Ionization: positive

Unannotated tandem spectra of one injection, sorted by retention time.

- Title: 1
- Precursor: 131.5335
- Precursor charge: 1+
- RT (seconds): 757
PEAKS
1) 88.0043=100
2) 97.0095=59
3) 115.9641=33
4) 116.9721=7
5) 111.0203=5
6) 86.0966=3
END

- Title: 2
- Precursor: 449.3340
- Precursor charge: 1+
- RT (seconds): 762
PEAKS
1) 449.3351=100
2) 254.2478=68
3) 326.2773=12
4) 308.2653=8
5) 196.0948=7
6) 95.0856=4
7) 183.1383=3
8) 89.0598=3
9) 81.0700=3
10) 109.1013=3
11) 133.0863=2
12) 246.2296=2
END

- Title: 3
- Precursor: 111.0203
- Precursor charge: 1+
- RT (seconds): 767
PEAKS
1) 88.0044=100
2) 97.0096=63
3) 106.0147=3
END

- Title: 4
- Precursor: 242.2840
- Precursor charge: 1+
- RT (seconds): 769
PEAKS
1) 242.2844=100
2) 85.1013=16
END

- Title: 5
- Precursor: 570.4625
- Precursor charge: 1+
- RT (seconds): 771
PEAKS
1) 89.0598=100
2) 133.0860=70
3) 371.2280=29
4) 177.1123=23
5) 87.0441=4
6) 283.1745=3
7) 327.2009=3
8) 221.1385=3
END

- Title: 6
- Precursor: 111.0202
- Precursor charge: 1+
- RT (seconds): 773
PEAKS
1) 88.0043=100
2) 97.0096=64
END

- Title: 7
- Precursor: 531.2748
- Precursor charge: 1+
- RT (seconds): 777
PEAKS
1) 119.0856=100
2) 133.0649=14
END

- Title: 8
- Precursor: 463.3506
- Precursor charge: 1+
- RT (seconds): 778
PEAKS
1) 254.2478=100
2) 463.3506=81
3) 210.1101=11
END

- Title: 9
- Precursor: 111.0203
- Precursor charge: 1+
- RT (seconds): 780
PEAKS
1) 88.0044=100
2) 97.0096=58
END

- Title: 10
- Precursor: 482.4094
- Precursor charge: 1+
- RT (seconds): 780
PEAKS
1) 219.1746=100
2) 89.0598=72
3) 133.0860=48
4) 283.1749=45
5) 177.1123=15
6) 239.1493=4
7) 195.1229=4
END

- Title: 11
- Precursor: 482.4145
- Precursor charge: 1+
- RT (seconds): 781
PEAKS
1) 219.1747=100
2) 89.0598=41
3) 133.0860=27
4) 283.1749=24
5) 177.1123=8
END

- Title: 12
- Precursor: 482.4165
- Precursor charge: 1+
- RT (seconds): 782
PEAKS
1) 219.1746=100
2) 89.0598=52
3) 133.0860=33
4) 283.1748=27
5) 177.1122=10
6) 203.1432=3
END

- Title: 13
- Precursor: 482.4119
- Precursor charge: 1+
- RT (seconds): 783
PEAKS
1) 89.0598=100
2) 133.0860=68
3) 283.1748=55
4) 219.1745=35
5) 177.1122=21
6) 195.1227=5
7) 239.1491=5
8) 85.1013=3
9) 465.3778=3
10) 447.3470=3
END

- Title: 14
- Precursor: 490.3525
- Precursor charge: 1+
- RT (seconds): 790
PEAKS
1) 399.2533=100
2) 313.1793=32
3) 343.1909=23
4) 286.1197=16
5) 287.1269=12
6) 447.3465=4
7) 259.1332=4
8) 257.1174=4
9) 195.1381=3
10) 307.2633=3
END

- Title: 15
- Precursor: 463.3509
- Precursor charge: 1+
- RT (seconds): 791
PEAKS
1) 254.2478=100
2) 463.3503=77
3) 210.1101=11
END

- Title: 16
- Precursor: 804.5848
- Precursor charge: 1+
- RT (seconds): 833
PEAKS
1) 199.1329=100
2) 307.2626=41
3) 109.1012=12
4) 81.0701=5
5) 95.0855=4
END

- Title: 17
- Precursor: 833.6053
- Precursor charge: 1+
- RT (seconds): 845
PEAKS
1) 309.2782=100
2) 226.1441=69
3) 199.1328=31
4) 109.1010=9
5) 328.9816=6
6) 330.9973=5
END

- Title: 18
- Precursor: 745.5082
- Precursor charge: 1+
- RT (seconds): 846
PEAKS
1) 745.5082=100
2) 309.2780=19
3) 226.1440=11
4) 199.1327=2
5) 182.1176=1
6) 526.4564=1
7) 538.2533=1
8) 83.0857=1
9) 366.0988=1
10) 433.1230=1
11) 295.0768=1
12) 109.1011=1
END

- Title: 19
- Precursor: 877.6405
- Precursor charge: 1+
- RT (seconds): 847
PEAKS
1) 309.2781=100
2) 226.1440=77
3) 199.1326=37
4) 109.1014=5
5) 855.6889=4
6) 541.6128=4
7) 190.0061=3
END

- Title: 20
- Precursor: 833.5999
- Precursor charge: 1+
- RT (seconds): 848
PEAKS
1) 309.2781=100
2) 226.1441=73
3) 328.9818=32
4) 199.1329=28
5) 330.9973=15
6) 344.9749=7
7) 583.2797=4
8) 563.2567=4
9) 93.0365=4
10) 91.0571=4
11) 699.2051=4
12) 109.1012=3
13) 354.1444=3
END

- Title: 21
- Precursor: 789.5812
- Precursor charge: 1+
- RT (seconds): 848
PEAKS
1) 309.2785=100
2) 226.1440=79
3) 199.1329=31
4) 87.0441=6
5) 109.1014=5
6) 150.1393=4
7) 485.1246=3
8) 444.2297=3
9) 369.3861=3
END

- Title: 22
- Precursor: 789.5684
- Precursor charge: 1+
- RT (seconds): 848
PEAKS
1) 309.2779=100
2) 226.1441=62
3) 199.1328=23
4) 87.0441=17
5) 367.1263=5
6) 100.9195=4
END

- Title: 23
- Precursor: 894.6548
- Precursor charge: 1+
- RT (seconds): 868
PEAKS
1) 199.1329=100
2) 309.2784=91
3) 109.1010=11
4) 789.7379=3
5) 485.1815=3
END

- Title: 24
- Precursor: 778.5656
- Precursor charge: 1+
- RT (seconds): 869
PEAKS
1) 309.2784=100
2) 215.1281=70
3) 259.1541=6
4) 303.1808=5
5) 97.1014=4
6) 99.0442=4
7) 197.1172=4
END

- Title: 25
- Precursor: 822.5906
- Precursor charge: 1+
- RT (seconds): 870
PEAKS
1) 309.2782=100
2) 215.1280=59
3) 197.1174=5
4) 97.1012=4
5) 99.0436=3
6) 89.0596=3
END

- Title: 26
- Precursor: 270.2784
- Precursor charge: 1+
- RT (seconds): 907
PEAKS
1) 270.2790=100
2) 225.1598=80
3) 168.1020=7
4) 88.0761=4
5) 207.1494=4
6) 215.1556=3
END

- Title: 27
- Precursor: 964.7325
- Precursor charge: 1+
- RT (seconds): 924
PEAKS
1) 309.2782=100
2) 199.1329=31
3) 239.1632=21
4) 321.2428=19
5) 339.2542=3
END

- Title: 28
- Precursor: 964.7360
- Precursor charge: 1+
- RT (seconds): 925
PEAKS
1) 309.2785=100
2) 199.1326=37
3) 239.1632=17
4) 321.2426=17
5) 339.2531=3
END

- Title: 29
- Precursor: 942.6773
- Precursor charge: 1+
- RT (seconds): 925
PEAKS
1) 311.2942=100
2) 201.1120=50
3) 245.1383=10
4) 309.2799=3
5) 183.1018=3
6) 484.4905=3
END

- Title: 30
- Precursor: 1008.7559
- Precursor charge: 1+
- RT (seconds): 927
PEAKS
1) 309.2784=100
2) 199.1328=36
3) 239.1638=18
4) 321.2419=17
5) 955.3765=5
6) 93.0698=5
7) 638.6811=5
8) 277.2159=4
9) 81.0701=4
10) 297.9767=4
11) 194.9158=4
12) 455.4494=4
END

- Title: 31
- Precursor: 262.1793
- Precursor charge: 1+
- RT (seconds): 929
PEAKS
1) 262.1800=100
2) 238.9458=15
3) 84.9598=13
4) 90.9767=12
5) 189.0912=7
6) 245.1538=3
7) 256.9566=3
8) 134.0713=2
9) 102.9702=2
10) 194.9559=2
11) 161.0965=2
12) 220.9348=1
13) 96.9954=1
14) 244.1194=1
15) 149.0594=1
16) 205.1217=1
17) 206.1180=1
18) 220.1692=1
19) 256.8838=1
20) 149.0947=1
21) 209.1060=1
22) 84.0810=1
23) 120.9810=1
24) 217.1582=1
25) 86.0963=1
END

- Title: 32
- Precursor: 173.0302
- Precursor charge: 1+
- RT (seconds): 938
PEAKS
1) 150.0142=100
2) 122.0192=57
3) 132.0036=19
4) 149.9404=10
5) 99.0032=10
6) 90.9032=4
7) 131.9297=3
END

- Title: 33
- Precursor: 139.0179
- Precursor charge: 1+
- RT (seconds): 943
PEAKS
1) 97.9914=100
2) 116.0020=80
3) 113.9637=53
4) 111.0439=23
5) 116.9718=22
6) 131.9743=21
7) 134.0124=20
8) 93.0700=19
9) 129.9524=18
10) 97.0647=15
11) 90.9475=12
12) 128.9510=11
13) 95.0491=5
14) 121.0396=4
15) 95.0861=4
16) 115.9639=4
17) 84.9599=4
18) 88.9690=4
19) 81.0704=3
20) 121.0650=3
END

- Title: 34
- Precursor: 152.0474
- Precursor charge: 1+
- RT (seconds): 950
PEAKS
1) 152.0472=100
2) 88.0043=60
3) 97.0095=38
4) 88.0232=26
5) 115.9640=21
6) 111.0200=12
7) 129.0197=11
8) 138.9798=10
9) 133.9745=9
10) 97.0284=8
11) 79.0181=8
12) 100.0141=8
13) 101.0253=5
14) 78.9990=5
15) 110.0601=4
16) 116.9722=4
17) 106.0041=2
END

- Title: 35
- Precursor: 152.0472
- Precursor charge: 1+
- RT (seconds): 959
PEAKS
1) 152.0473=100
2) 88.0043=39
3) 97.0096=26
4) 115.9641=14
5) 88.0231=12
6) 129.0203=8
7) 133.9745=7
8) 138.9800=6
9) 111.0203=5
10) 110.0597=4
11) 101.0254=4
12) 97.0283=4
13) 100.0138=2
14) 79.0179=2
15) 78.9991=2
16) 116.9718=2
17) 107.0489=1
18) 84.9598=1
19) 128.0193=1
20) 119.0353=1
21) 106.0043=1
END

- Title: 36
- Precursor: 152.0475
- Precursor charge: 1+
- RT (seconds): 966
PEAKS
1) 152.0473=100
2) 88.0043=17
3) 97.0096=8
4) 115.9640=6
5) 129.0200=5
6) 110.0601=3
7) 84.9597=3
8) 88.0232=3
9) 138.9801=2
10) 111.0203=2
11) 133.9744=1
12) 134.0601=1
13) 101.0252=1
14) 97.0282=1
15) 78.9991=1
16) 106.0042=1
17) 116.9721=1
18) 124.0755=1
19) 92.9498=1
20) 107.9598=1
21) 141.9602=1
22) 79.0180=1
23) 102.9917=1
END

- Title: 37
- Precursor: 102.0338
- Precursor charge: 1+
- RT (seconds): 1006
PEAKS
1) 79.0180=100
2) 88.0232=48
3) 97.0075=9
4) 84.9598=6
5) 84.0446=5
6) 85.0286=5
7) 90.0010=4
8) 99.0061=3
END
